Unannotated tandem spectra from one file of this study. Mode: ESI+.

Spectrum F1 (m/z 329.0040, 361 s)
81.0707:2 95.0860:2 98.9840:100 145.0641:3 174.9916:4 176.9887:2

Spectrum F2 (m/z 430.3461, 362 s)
163.1425:5 217.1873:9 231.2041:6 245.1540:8 323.2640:5 341.2790:7 358.2818:19 359.2883:100 360.2921:17 377.3021:12

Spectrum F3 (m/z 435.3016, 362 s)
86.0970:1 124.9993:1 435.3004:100

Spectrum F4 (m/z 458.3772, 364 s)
57.0705:100 70.0657:99 71.0860:99 72.0814:79 81.0704:99 84.0453:91 86.0970:83 133.0646:98 184.0732:99 308.2588:67

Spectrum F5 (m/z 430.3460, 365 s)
133.0649:8 145.1020:5 217.1876:9 245.1536:7 323.2639:5 341.2787:7 358.2816:19 359.2883:100 360.2920:18 377.3022:12

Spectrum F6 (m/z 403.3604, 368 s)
85.0290:100 147.1205:3 289.1769:6 341.2654:3 403.3597:12

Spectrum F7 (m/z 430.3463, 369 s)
133.0648:21 217.1874:8 231.2044:6 245.1542:7 323.2634:5 341.2791:7 358.2811:17 359.2882:100 360.2918:16 377.3011:11

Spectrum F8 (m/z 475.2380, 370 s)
118.0659:6 133.0646:5 144.0805:8 146.0594:39 188.0699:30 244.1102:10 288.1768:100 289.1773:12 346.1777:2 475.2330:11

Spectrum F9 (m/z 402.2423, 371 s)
69.0703:1 85.0290:29 244.1104:9 246.1289:2 288.1767:22 289.1772:3 358.1793:20 359.1860:2 360.1964:1 402.2417:100

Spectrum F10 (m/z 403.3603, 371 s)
85.0290:100 147.1207:3 289.1774:6 341.2653:3 359.1857:6 403.3611:12

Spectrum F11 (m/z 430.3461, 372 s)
107.0863:5 119.0862:5 133.0647:100 217.1873:6 245.1544:6 341.2793:5 358.2821:16 359.2886:83 360.2918:14 377.2944:10

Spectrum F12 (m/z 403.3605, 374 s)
85.0290:100 147.1208:3 341.2656:3 403.3613:12

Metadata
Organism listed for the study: Rattus norvegicus
Mass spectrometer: Thermo Q Exactive HF-X Orbitrap
Method: positive ion mode, reversed phase HSS T3
This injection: chromatography: Reversed phase; ACQUITY UPLC HSS T3 (100 x 2.1mm,1.8um); material: Rat H9C2 cell line
Study: The metabolic effects of succinylation and desuccinylation of HADHB at lysine 292
Accession: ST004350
